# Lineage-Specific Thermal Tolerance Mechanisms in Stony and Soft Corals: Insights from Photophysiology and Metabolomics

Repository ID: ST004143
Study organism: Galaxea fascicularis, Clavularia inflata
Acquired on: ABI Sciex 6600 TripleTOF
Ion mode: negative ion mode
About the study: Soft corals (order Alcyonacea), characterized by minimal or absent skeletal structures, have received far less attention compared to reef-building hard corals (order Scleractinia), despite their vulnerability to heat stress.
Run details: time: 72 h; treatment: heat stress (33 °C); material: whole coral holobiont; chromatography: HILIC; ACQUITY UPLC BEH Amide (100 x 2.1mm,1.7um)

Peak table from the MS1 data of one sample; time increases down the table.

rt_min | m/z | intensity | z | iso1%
3.65 | 144.030 | 4.1e6 | - | -
3.65 | 241.119 | 3.3e6 | - | -
3.65 | 599.360 | 9.3e5 | - | -
3.65 | 583.382 | 7.3e5 | - | -
3.65 | 255.084 | 6.0e5 | - | -
3.65 | 499.329 | 4.8e5 | - | -
3.66 | 110.036 | 6.5e6 | - | -
3.66 | 182.930 | 2.5e6 | 1 | 16
3.66 | 155.911 | 2.1e6 | - | -
3.66 | 157.908 | 2.0e6 | - | -
3.66 | 550.352 | 1.4e6 | - | -
3.66 | 209.949 | 1.2e6 | - | -
3.66 | 649.344 | 6.6e5 | - | -
3.66 | 126.905 | 5.5e5 | - | -
3.67 | 79.030 | 6.7e6 | - | -
3.67 | 439.354 | 2.8e6 | 1 | 30
3.67 | 95.025 | 2.4e6 | - | -
3.68 | 160.842 | 1.6e6 | - | -
3.69 | 536.336 | 1.7e6 | 1 | 30
3.69 | 230.997 | 1.5e6 | - | -
3.69 | 317.019 | 5.8e5 | - | -
3.70 | 75.009 | 4.0e6 | - | -
3.70 | 130.889 | 2.3e6 | - | -
3.70 | 115.040 | 2.1e6 | - | -
3.70 | 128.892 | 2.1e6 | - | -
3.70 | 121.004 | 1.1e6 | - | -
3.70 | 80.917 | 1.0e6 | - | -
3.70 | 132.886 | 9.4e5 | - | -
3.70 | 94.925 | 6.2e5 | - | -
3.70 | 301.042 | 5.8e5 | - | -
3.70 | 136.999 | 5.0e5 | - | -
3.71 | 267.074 | 2.6e6 | 1 | 13
3.71 | 129.970 | 5.3e5 | - | -
3.73 | 411.323 | 6.5e5 | - | -
3.75 | 162.839 | 1.9e6 | - | -
3.75 | 150.998 | 9.8e5 | - | -
3.75 | 164.836 | 5.6e5 | - | -
3.76 | 399.323 | 7.7e6 | 1 | 23
3.76 | 196.029 | 1.6e6 | - | -
3.76 | 184.063 | 9.2e5 | - | -
3.77 | 95.025 | 2.3e6 | - | -
3.77 | 201.030 | 9.4e5 | - | -
3.77 | 280.050 | 7.8e5 | - | -
3.78 | 92.027 | 6.7e5 | - | -
3.79 | 150.042 | 8.2e5 | - | -
3.80 | 255.822 | 1.2e6 | - | -
3.80 | 385.307 | 5.5e5 | - | -
3.81 | 90.010 | 4.7e6 | - | -
3.81 | 257.819 | 1.3e6 | - | -
3.81 | 344.999 | 9.1e5 | - | -
3.81 | 549.256 | 6.8e5 | - | -
3.82 | 169.995 | 7.5e5 | - | -
3.83 | 187.010 | 3.6e6 | 1 | 15
3.83 | 202.987 | 2.7e6 | - | -
3.83 | 266.090 | 8.8e5 | - | -
3.85 | 329.022 | 5.9e5 | - | -
3.86 | 119.062 | 5.0e5 | - | -
3.87 | 124.052 | 2.8e6 | - | -
3.87 | 103.040 | 1.1e6 | - | -
3.87 | 221.067 | 6.8e5 | - | -
3.88 | 152.039 | 3.2e6 | 1 | 11
3.88 | 158.036 | 6.4e5 | - | -
3.88 | 312.076 | 4.6e5 | - | -
3.89 | 79.030 | 6.2e6 | - | -
3.89 | 112.015 | 3.5e6 | - | -
3.89 | 181.062 | 8.5e5 | - | -
3.90 | 1079.782 | 7.4e5 | - | -
3.90 | 137.072 | 5.0e5 | - | -
3.92 | 643.289 | 5.0e5 | - | -
3.93 | 303.233 | 2.6e6 | - | -
3.93 | 405.278 | 2.1e6 | - | -
3.93 | 510.321 | 2.0e6 | 1 | 24
3.93 | 78.919 | 9.9e5 | - | -
3.93 | 301.217 | 7.7e5 | - | -
3.93 | 423.288 | 5.4e5 | - | -
3.97 | 82.030 | 3.7e6 | - | -
3.97 | 280.050 | 2.2e6 | - | -
3.99 | 110.036 | 6.5e6 | - | -
3.99 | 90.010 | 4.3e6 | 1 | 5
3.99 | 89.015 | 3.9e6 | - | -
3.99 | 103.015 | 2.4e6 | - | -
3.99 | 216.036 | 1.4e6 | - | -
3.99 | 152.039 | 1.1e6 | - | -
3.99 | 231.028 | 4.6e5 | - | -
4.00 | 256.086 | 8.1e6 | 1 | 8
4.00 | 116.025 | 5.7e6 | - | -
4.00 | 136.991 | 5.4e6 | 1 | 8
4.00 | 239.071 | 2.3e6 | - | -
4.00 | 279.003 | 2.0e6 | 1 | 19
4.00 | 80.965 | 1.8e6 | - | -
4.00 | 294.981 | 1.6e6 | - | -
4.00 | 232.042 | 1.6e6 | - | -
4.00 | 113.024 | 1.3e6 | - | -
4.00 | 452.212 | 1.2e6 | - | -
4.00 | 197.013 | 9.4e5 | - | -
4.00 | 436.993 | 7.5e5 | 1 | 32
4.00 | 259.061 | 7.4e5 | - | -
4.00 | 79.957 | 6.3e5 | - | -
4.00 | 421.015 | 6.1e5 | - | -
4.00 | 234.039 | 4.9e5 | - | -
4.03 | 87.020 | 4.9e6 | - | -
4.03 | 89.014 | 3.5e6 | - | -
4.03 | 156.067 | 8.4e5 | - | -
4.07 | 245.013 | 5.6e5 | - | -
4.08 | 79.030 | 5.6e6 | - | -
4.08 | 103.015 | 2.2e6 | - | -
4.08 | 151.051 | 6.0e5 | - | -
4.09 | 92.027 | 6.0e5 | - | -
4.11 | 201.030 | 1.1e6 | 1 | 19
4.11 | 243.062 | 6.7e5 | - | -
4.14 | 242.078 | 5.0e5 | - | -
4.15 | 110.036 | 6.0e6 | - | -
4.15 | 79.030 | 5.9e6 | - | -
4.15 | 89.015 | 3.6e6 | - | -
4.15 | 183.016 | 1.8e6 | - | -
4.17 | 106.041 | 9.4e6 | - | -
4.17 | 116.025 | 5.4e6 | - | -
4.17 | 90.010 | 4.8e6 | - | -
4.17 | 82.030 | 3.7e6 | - | -
4.17 | 124.052 | 2.7e6 | 1 | 7
4.17 | 115.051 | 2.5e6 | - | -
4.18 | 75.009 | 1.8e6 | - | -
4.18 | 166.037 | 6.6e5 | - | -
4.20 | 95.025 | 2.2e6 | - | -
4.22 | 122.036 | 2.1e6 | - | -
4.23 | 98.025 | 4.3e6 | - | -
4.23 | 238.039 | 5.3e5 | - | -
4.24 | 303.233 | 1.2e6 | - | -
4.24 | 405.278 | 7.5e5 | - | -
4.25 | 216.998 | 1.1e6 | - | -
4.26 | 379.004 | 7.4e5 | - | -
4.26 | 336.994 | 4.8e5 | - | -
4.28 | 82.030 | 3.4e6 | - | -
4.28 | 167.013 | 1.3e6 | - | -
4.29 | 177.041 | 8.6e6 | 1 | 6
4.29 | 98.025 | 7.1e6 | - | -
4.29 | 75.009 | 4.5e6 | - | -
4.29 | 333.050 | 3.5e6 | - | -
4.29 | 122.976 | 1.6e6 | - | -
4.29 | 182.032 | 9.7e5 | - | -
4.29 | 259.031 | 5.2e5 | - | -
4.30 | 79.030 | 5.3e6 | - | -
4.30 | 227.006 | 3.3e6 | - | -
4.30 | 85.029 | 3.3e6 | - | -
4.30 | 256.059 | 2.4e6 | - | -
4.30 | 71.014 | 2.2e6 | - | -
4.30 | 147.030 | 1.6e6 | - | -
4.30 | 259.013 | 1.2e6 | - | -
4.30 | 140.010 | 1.1e6 | - | -
4.30 | 356.999 | 7.9e5 | - | -
4.30 | 199.010 | 7.8e5 | - | -
4.30 | 155.020 | 6.8e5 | - | -
4.30 | 341.022 | 6.4e5 | - | -
4.30 | 258.056 | 6.1e5 | - | -
4.31 | 110.036 | 5.4e6 | - | -
4.32 | 168.015 | 1.5e6 | - | -
4.33 | 116.929 | 3.9e6 | - | -
4.33 | 194.906 | 1.6e6 | - | -
4.33 | 134.047 | 7.1e5 | - | -
4.33 | 328.045 | 7.0e5 | - | -
4.34 | 108.020 | 4.3e6 | - | -
4.35 | 152.039 | 4.6e5 | - | -
4.38 | 103.015 | 2.1e6 | - | -
4.38 | 166.037 | 9.5e5 | - | -
4.39 | 109.041 | 2.6e6 | - | -
4.39 | 164.072 | 1.0e6 | - | -
4.39 | 310.027 | 5.4e5 | - | -
4.40 | 106.041 | 9.7e6 | - | -
4.40 | 79.030 | 5.8e6 | - | -
4.40 | 89.014 | 3.7e6 | - | -
4.40 | 122.036 | 2.2e6 | - | -
4.42 | 110.036 | 5.6e6 | - | -
4.42 | 152.996 | 2.5e6 | - | -
4.42 | 138.023 | 5.8e5 | - | -
4.43 | 134.895 | 1.8e6 | - | -
4.44 | 303.233 | 2.8e6 | - | -
4.45 | 116.929 | 5.1e6 | - | -
4.45 | 117.929 | 5.9e5 | - | -
4.46 | 317.004 | 7.6e5 | - | -
4.46 | 158.939 | 5.2e5 | - | -
4.47 | 120.057 | 2.0e6 | - | -
4.49 | 218.103 | 7.0e5 | - | -
4.50 | 82.041 | 5.4e6 | - | -
4.50 | 168.034 | 3.3e6 | - | -
4.50 | 103.015 | 2.1e6 | - | -
4.50 | 130.087 | 2.0e6 | - | -
4.51 | 110.036 | 5.5e6 | - | -
4.51 | 89.014 | 3.0e6 | - | -
4.51 | 130.041 | 2.7e6 | - | -
4.51 | 541.006 | 6.3e5 | 1 | 44
4.52 | 175.025 | 4.1e6 | 1 | 9
4.52 | 207.051 | 1.8e6 | - | -
4.52 | 169.062 | 1.5e6 | - | -
4.52 | 89.024 | 1.1e6 | - | -
4.52 | 223.028 | 1.0e6 | - | -
4.52 | 142.051 | 1.0e6 | - | -
4.52 | 441.018 | 9.4e5 | - | -
4.52 | 202.109 | 5.0e5 | - | -
4.52 | 465.020 | 4.7e5 | - | -
4.53 | 682.977 | 6.1e5 | 1 | 48
4.53 | 425.040 | 5.0e5 | - | -
4.53 | 186.042 | 4.8e5 | - | -
4.54 | 110.036 | 5.2e6 | - | -
4.54 | 139.026 | 4.7e6 | 1 | 8
4.54 | 124.052 | 2.6e6 | - | -
4.54 | 667.000 | 5.5e5 | 1 | 63
4.55 | 199.988 | 1.4e6 | - | -
4.55 | 166.995 | 1.2e6 | - | -
4.55 | 204.026 | 1.1e6 | - | -
4.55 | 346.036 | 5.3e5 | - | -
4.55 | 328.019 | 4.8e5 | - | -
4.56 | 181.048 | 6.4e6 | - | -
4.56 | 138.042 | 3.5e6 | - | -
4.56 | 260.024 | 2.6e6 | - | -
4.56 | 501.027 | 2.1e6 | 1 | 43
4.56 | 96.020 | 2.0e6 | - | -
4.56 | 301.027 | 1.2e6 | - | -
4.56 | 282.006 | 1.0e6 | - | -
4.56 | 164.021 | 9.4e5 | - | -
4.56 | 487.047 | 4.9e5 | - | -
4.57 | 82.030 | 3.3e6 | - | -
4.57 | 185.010 | 3.0e6 | - | -
4.57 | 517.004 | 1.7e6 | - | -
4.57 | 290.034 | 1.3e6 | - | -
4.57 | 157.036 | 1.1e6 | - | -
4.57 | 485.049 | 9.5e5 | - | -
4.57 | 144.067 | 6.2e5 | - | -
4.58 | 199.805 | 7.0e6 | - | -
4.58 | 162.839 | 3.5e6 | - | -
4.58 | 160.842 | 3.4e6 | - | -
4.58 | 176.981 | 1.9e6 | - | -
4.58 | 326.022 | 1.7e6 | 1 | 33
4.58 | 255.822 | 1.7e6 | - | -
4.58 | 257.819 | 1.6e6 | - | -
4.58 | 201.802 | 1.5e6 | - | -
4.58 | 130.889 | 1.0e6 | - | -
4.58 | 164.836 | 9.7e5 | - | -
4.58 | 128.892 | 7.4e5 | - | -
4.58 | 194.956 | 7.0e5 | - | -
4.58 | 486.050 | 5.6e5 | - | -
4.58 | 687.460 | 5.3e5 | - | -
4.60 | 343.037 | 8.1e6 | 1 | 36
4.60 | 186.008 | 3.6e6 | - | -
4.60 | 341.999 | 1.7e6 | 1 | 21
4.60 | 193.815 | 5.3e5 | - | -
4.61 | 374.992 | 5.0e6 | 1 | 13
4.61 | 283.029 | 1.4e6 | - | -
4.61 | 299.006 | 9.2e5 | - | -
4.62 | 175.061 | 3.7e6 | 1 | 7
4.62 | 89.014 | 3.2e6 | - | -
4.62 | 174.993 | 2.9e6 | - | -
4.62 | 220.996 | 1.8e6 | - | -
4.62 | 188.005 | 9.8e5 | - | -
4.62 | 203.983 | 6.4e5 | - | -
4.63 | 130.041 | 2.4e6 | 1 | 10
4.63 | 203.030 | 2.2e6 | - | -
4.63 | 256.059 | 1.3e6 | - | -
4.63 | 222.135 | 8.4e5 | - | -
4.63 | 189.980 | 7.1e5 | - | -
4.63 | 258.056 | 5.1e5 | - | -
4.63 | 201.042 | 5.1e5 | - | -
4.64 | 141.017 | 5.7e6 | - | -
4.64 | 110.036 | 5.5e6 | - | -
4.64 | 361.011 | 1.6e6 | - | -
4.64 | 283.130 | 1.1e6 | - | -
4.64 | 159.015 | 7.6e5 | - | -
4.64 | 201.035 | 7.6e5 | - | -
4.66 | 218.103 | 7.3e5 | - | -
4.66 | 356.999 | 6.7e5 | - | -
4.66 | 417.020 | 5.5e5 | - | -
4.66 | 186.014 | 5.2e5 | - | -
4.66 | 214.987 | 4.6e5 | - | -
4.67 | 91.030 | 9.3e6 | - | -
4.67 | 129.019 | 8.4e6 | - | -
4.71 | 100.004 | 1.8e6 | - | -
4.71 | 276.966 | 5.6e5 | - | -
4.72 | 315.039 | 3.2e6 | 1 | 12
4.73 | 116.929 | 3.9e6 | - | -
4.73 | 243.992 | 5.4e5 | - | -
4.75 | 91.030 | 8.8e6 | - | -
4.75 | 106.041 | 7.9e6 | - | -
4.75 | 227.006 | 2.2e6 | - | -
4.75 | 140.010 | 8.7e5 | - | -
4.75 | 117.929 | 5.2e5 | - | -
4.76 | 116.025 | 4.8e6 | - | -
4.78 | 116.929 | 3.8e6 | - | -
4.78 | 194.906 | 2.5e6 | - | -
4.78 | 341.021 | 7.1e5 | 1 | 32
4.79 | 128.035 | 6.7e6 | - | -
4.81 | 185.022 | 2.3e6 | - | -
4.81 | 210.026 | 6.0e5 | - | -
4.82 | 79.030 | 5.1e6 | - | -
4.82 | 82.030 | 3.4e6 | - | -
4.82 | 89.014 | 2.8e6 | - | -
4.82 | 216.998 | 8.9e5 | - | -
4.83 | 162.041 | 7.4e6 | - | -
4.83 | 110.036 | 4.8e6 | - | -
4.83 | 112.015 | 3.1e6 | - | -
4.83 | 132.030 | 1.3e6 | - | -
4.83 | 79.957 | 1.2e6 | - | -
4.83 | 442.106 | 6.5e5 | - | -
4.83 | 217.083 | 5.7e5 | - | -
4.84 | 75.009 | 9.6e6 | 1 | 2
4.84 | 91.030 | 9.3e6 | - | -
4.84 | 87.020 | 4.2e6 | - | -
4.84 | 114.020 | 2.0e6 | - | -
4.84 | 173.057 | 1.1e6 | - | -
4.84 | 458.083 | 9.8e5 | - | -
4.84 | 126.003 | 8.0e5 | - | -
4.84 | 640.242 | 7.9e5 | 1 | 51
4.84 | 382.097 | 6.6e5 | - | -
4.84 | 155.046 | 5.5e5 | - | -
4.85 | 144.067 | 8.8e6 | 1 | 7
4.85 | 206.049 | 3.0e6 | - | -
4.85 | 142.051 | 1.1e6 | - | -
4.85 | 72.993 | 1.0e6 | - | -
4.85 | 541.174 | 6.7e5 | - | -
4.85 | 317.049 | 5.5e5 | - | -
4.85 | 557.152 | 4.7e5 | - | -
4.86 | 90.010 | 3.3e6 | - | -
4.86 | 103.015 | 1.9e6 | - | -
4.86 | 229.003 | 1.8e6 | - | -
4.86 | 207.051 | 1.6e6 | - | -
4.86 | 312.094 | 1.1e6 | - | -
4.86 | 225.025 | 6.2e5 | - | -
4.86 | 241.003 | 5.2e5 | - | -
4.87 | 316.071 | 1.7e6 | - | -
4.87 | 73.029 | 1.0e6 | - | -
4.87 | 498.231 | 4.9e5 | - | -
4.87 | 80.002 | 4.9e5 | - | -
4.88 | 85.029 | 9.6e6 | 1 | 5
4.88 | 71.014 | 7.7e6 | 1 | 4
4.88 | 147.030 | 6.2e6 | 1 | 6
4.88 | 306.119 | 3.2e6 | 1 | 16
4.88 | 213.025 | 3.1e6 | 1 | 14
4.88 | 99.009 | 1.3e6 | - | -
4.88 | 377.193 | 1.2e6 | - | -
4.88 | 219.101 | 1.1e6 | - | -
4.88 | 205.083 | 9.1e5 | - | -
4.88 | 400.165 | 6.7e5 | - | -
4.88 | 192.034 | 5.9e5 | - | -
4.88 | 317.172 | 5.7e5 | - | -
4.88 | 185.031 | 5.2e5 | - | -
4.89 | 300.094 | 8.7e6 | 1 | 22
4.89 | 158.082 | 8.4e6 | 1 | 8
4.89 | 204.088 | 4.3e6 | 1 | 10
4.89 | 122.036 | 2.3e6 | - | -
4.89 | 169.062 | 1.9e6 | - | -
4.89 | 230.103 | 9.5e5 | - | -
4.89 | 220.083 | 8.0e5 | - | -
4.89 | 114.092 | 7.7e5 | - | -
4.89 | 328.071 | 6.9e5 | - | -
4.89 | 137.010 | 5.2e5 | - | -
4.90 | 193.035 | 7.4e6 | 1 | 7
4.90 | 657.321 | 1.4e6 | 1 | 44
4.90 | 411.162 | 8.6e5 | 1 | 42
4.92 | 161.046 | 6.1e6 | - | -
4.92 | 82.030 | 3.2e6 | - | -
4.92 | 175.025 | 3.0e6 | - | -
4.92 | 399.162 | 2.4e6 | - | -
4.92 | 107.025 | 1.5e6 | - | -
4.92 | 228.073 | 9.7e5 | - | -
4.92 | 165.041 | 8.9e5 | - | -
4.92 | 283.079 | 5.2e5 | - | -
4.93 | 110.036 | 5.1e6 | - | -
4.93 | 116.025 | 4.2e6 | - | -
4.93 | 327.093 | 5.0e5 | - | -
4.94 | 75.009 | 5.5e6 | - | -
4.94 | 481.166 | 6.2e5 | - | -
4.94 | 195.044 | 4.9e5 | - | -
4.95 | 89.014 | 2.3e6 | - | -
4.95 | 233.114 | 1.5e6 | - | -
4.95 | 382.097 | 7.3e5 | - | -
4.96 | 211.098 | 3.8e6 | 1 | 14
4.96 | 167.108 | 2.9e6 | - | -
4.96 | 199.805 | 1.9e6 | - | -
4.96 | 442.106 | 1.1e6 | 1 | 47
4.96 | 458.083 | 7.9e5 | 1 | 32
4.96 | 540.087 | 5.7e5 | - | -
4.97 | 91.030 | 9.4e6 | - | -
4.97 | 156.030 | 3.9e6 | - | -
4.97 | 71.014 | 2.3e6 | - | -
4.97 | 366.109 | 1.7e6 | - | -
4.97 | 299.006 | 9.4e5 | - | -
4.97 | 215.129 | 5.5e5 | - | -
4.97 | 365.090 | 5.4e5 | - | -
4.98 | 367.105 | 6.7e6 | 1 | 15
4.98 | 90.010 | 3.1e6 | - | -
4.99 | 146.046 | 6.1e6 | - | -
4.99 | 93.009 | 6.0e6 | - | -
4.99 | 112.015 | 3.5e6 | - | -
4.99 | 303.156 | 5.3e5 | - | -
5.00 | 176.056 | 9.4e6 | 1 | 7
5.00 | 91.030 | 9.2e6 | - | -
5.00 | 101.024 | 5.3e6 | - | -
5.00 | 286.078 | 3.0e6 | 1 | 22
5.00 | 116.035 | 1.6e6 | - | -
5.00 | 444.068 | 9.7e5 | 1 | 36
5.00 | 269.063 | 6.5e5 | - | -
5.00 | 324.130 | 6.3e5 | - | -
